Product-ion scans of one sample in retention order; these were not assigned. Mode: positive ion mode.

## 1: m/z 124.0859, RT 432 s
M/Z|INTENSITY
117.975|0.04
124.088|1.00

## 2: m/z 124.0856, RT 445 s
M/Z|INTENSITY
123.967|0.06
124.037|0.15
124.086|1.00

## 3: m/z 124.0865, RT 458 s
M/Z|INTENSITY
96.046|0.04
124.085|1.00

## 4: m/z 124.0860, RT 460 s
M/Z|INTENSITY
124.035|0.15
124.087|1.00

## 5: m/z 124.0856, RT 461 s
M/Z|INTENSITY
83.058|0.14
116.973|0.09
124.086|1.00

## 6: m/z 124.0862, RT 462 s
M/Z|INTENSITY
123.094|0.15
123.114|0.05
124.038|0.18
124.086|1.00

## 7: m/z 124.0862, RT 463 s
M/Z|INTENSITY
123.090|0.25
124.039|0.15
124.086|1.00

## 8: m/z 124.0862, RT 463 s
M/Z|INTENSITY
83.056|0.04
96.044|0.04
115.957|0.02
124.085|1.00

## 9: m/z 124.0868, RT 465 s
M/Z|INTENSITY
83.060|0.12
124.087|1.00

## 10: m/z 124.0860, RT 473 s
M/Z|INTENSITY
123.069|0.11
123.091|0.22
124.035|0.17
124.087|1.00

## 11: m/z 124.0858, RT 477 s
M/Z|INTENSITY
121.966|0.08
124.086|1.00

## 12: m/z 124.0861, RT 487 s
M/Z|INTENSITY
84.047|0.04
124.086|1.00

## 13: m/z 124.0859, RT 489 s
M/Z|INTENSITY
83.059|0.16
124.087|1.00

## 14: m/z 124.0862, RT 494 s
M/Z|INTENSITY
106.075|0.06
124.086|1.00

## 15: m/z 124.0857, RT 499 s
M/Z|INTENSITY
79.050|0.03
83.062|0.02
107.049|0.01
124.086|1.00

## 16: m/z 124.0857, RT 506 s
M/Z|INTENSITY
83.061|0.10
84.054|0.05
124.087|1.00

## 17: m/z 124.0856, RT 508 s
M/Z|INTENSITY
123.086|0.04
124.062|0.03
124.085|1.00

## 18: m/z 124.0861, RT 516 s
M/Z|INTENSITY
83.060|0.07
124.086|1.00

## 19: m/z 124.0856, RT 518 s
M/Z|INTENSITY
108.040|0.07
124.085|1.00

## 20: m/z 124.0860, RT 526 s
M/Z|INTENSITY
84.044|0.03
124.087|1.00

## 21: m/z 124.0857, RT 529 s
M/Z|INTENSITY
83.055|0.03
124.086|1.00

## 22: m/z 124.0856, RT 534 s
M/Z|INTENSITY
106.046|0.04
124.087|1.00

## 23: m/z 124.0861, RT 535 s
M/Z|INTENSITY
83.056|0.05
124.086|1.00

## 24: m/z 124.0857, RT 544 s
M/Z|INTENSITY
83.065|0.05
84.040|0.03
84.054|0.03
107.063|0.05
108.088|0.02
124.087|1.00

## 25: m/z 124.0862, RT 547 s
M/Z|INTENSITY
78.033|0.02
124.086|1.00

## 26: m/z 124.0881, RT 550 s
M/Z|INTENSITY
82.064|0.06
83.062|0.07
124.089|1.00

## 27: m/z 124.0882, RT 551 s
M/Z|INTENSITY
83.055|0.01
107.037|0.02
107.060|0.02
124.088|1.00

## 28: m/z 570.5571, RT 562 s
M/Z|INTENSITY
254.243|0.05
266.256|0.04
266.288|0.10
267.296|0.06
268.276|0.05
272.264|0.06
280.301|0.05
284.299|0.19
285.307|0.07
286.295|0.05
302.300|0.09
510.497|0.12
534.534|0.07
535.540|0.09
552.545|1.00
553.545|0.31
554.547|0.04
570.556|0.49

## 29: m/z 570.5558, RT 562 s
M/Z|INTENSITY
151.074|0.03
229.144|0.04
266.289|0.09
284.268|0.05
284.303|0.16
285.308|0.05
286.269|0.06
510.466|0.04
510.503|0.06
534.533|0.18
535.536|0.06
550.547|0.05
551.536|0.10
552.547|1.00
553.547|0.37
568.550|0.05
568.578|0.05
570.553|0.48

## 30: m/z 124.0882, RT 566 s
M/Z|INTENSITY
83.060|0.02
95.064|0.03
96.058|0.02
124.088|1.00

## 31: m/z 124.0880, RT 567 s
M/Z|INTENSITY
108.035|0.04
124.089|1.00

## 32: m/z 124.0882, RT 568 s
M/Z|INTENSITY
83.053|0.05
85.051|0.04
107.061|0.04
122.026|0.03
124.088|1.00

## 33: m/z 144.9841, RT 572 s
M/Z|INTENSITY
85.038|0.08
87.066|0.10
104.044|0.04
121.944|0.09
121.967|1.00
123.963|0.17
144.985|0.07

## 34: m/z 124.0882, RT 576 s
M/Z|INTENSITY
83.062|0.04
94.031|0.03
124.087|1.00

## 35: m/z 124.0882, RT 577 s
M/Z|INTENSITY
123.093|0.15
123.962|0.02
124.088|1.00

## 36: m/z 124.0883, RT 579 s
M/Z|INTENSITY
83.056|0.03
124.088|1.00

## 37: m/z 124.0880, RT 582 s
M/Z|INTENSITY
80.053|0.03
83.061|0.05
84.046|0.04
124.088|1.00

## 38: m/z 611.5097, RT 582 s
M/Z|INTENSITY
173.142|0.02
195.101|0.02
214.991|0.03
263.125|0.02
282.284|0.10
283.279|0.02
299.316|0.03
309.318|0.02
310.313|0.07
311.147|0.02
327.349|0.03
331.262|0.05
385.104|0.02
488.526|0.02
565.578|0.20
566.574|0.06
608.487|0.04
611.511|1.00

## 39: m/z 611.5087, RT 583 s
M/Z|INTENSITY
109.111|0.03
170.048|0.03
181.079|0.03
270.074|0.04
282.286|0.18
283.051|0.03
283.272|0.07
309.331|0.04
310.316|0.25
311.320|0.09
327.342|0.05
367.183|0.05
427.411|0.04
475.061|0.04
565.576|0.21
566.586|0.11
567.579|0.06
611.508|1.00

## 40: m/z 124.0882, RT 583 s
M/Z|INTENSITY
82.061|0.08
124.088|1.00

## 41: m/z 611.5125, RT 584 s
M/Z|INTENSITY
158.983|0.02
165.095|0.01
197.081|0.01
282.281|0.05
283.284|0.01
297.691|0.01
297.746|0.01
310.314|0.04
311.314|0.01
329.256|0.01
331.266|0.02
354.341|0.01
525.843|0.02
558.510|0.01
565.572|0.13
566.577|0.04
567.611|0.02
611.511|1.00

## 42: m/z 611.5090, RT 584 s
M/Z|INTENSITY
171.120|0.06
237.103|0.05
281.298|0.10
282.282|0.14
283.287|0.08
284.354|0.09
299.315|0.06
310.310|0.31
331.256|0.05
333.252|0.06
335.254|0.06
383.229|0.05
548.583|0.07
565.590|0.10
566.549|0.08
588.559|0.05
609.502|0.10
611.514|1.00

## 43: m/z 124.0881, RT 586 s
M/Z|INTENSITY
84.065|0.03
124.088|1.00

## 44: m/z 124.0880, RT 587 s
M/Z|INTENSITY
83.067|0.04
124.088|1.00

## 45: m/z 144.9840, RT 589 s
M/Z|INTENSITY
121.966|1.00
122.139|0.04
123.965|0.22
131.969|0.10
144.984|0.18

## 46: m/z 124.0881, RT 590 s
M/Z|INTENSITY
83.059|0.05
124.087|1.00

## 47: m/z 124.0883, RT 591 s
M/Z|INTENSITY
83.063|0.16
124.088|1.00

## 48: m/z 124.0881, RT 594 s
M/Z|INTENSITY
83.061|0.02
84.056|0.02
107.064|0.02
108.061|0.02
124.088|1.00

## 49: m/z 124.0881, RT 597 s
M/Z|INTENSITY
83.059|0.04
97.078|0.01
124.088|1.00

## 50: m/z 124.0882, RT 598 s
M/Z|INTENSITY
82.064|0.02
83.062|0.02
95.066|0.02
96.056|0.02
124.087|1.00

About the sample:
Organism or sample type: Homo sapiens
Acquired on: maXis
This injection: method: reverse phase C18, ESI positive, maXis II; extract: methanol-water (1:1); material: feces; clinical group: liver cirrhosis
Dataset: twin study
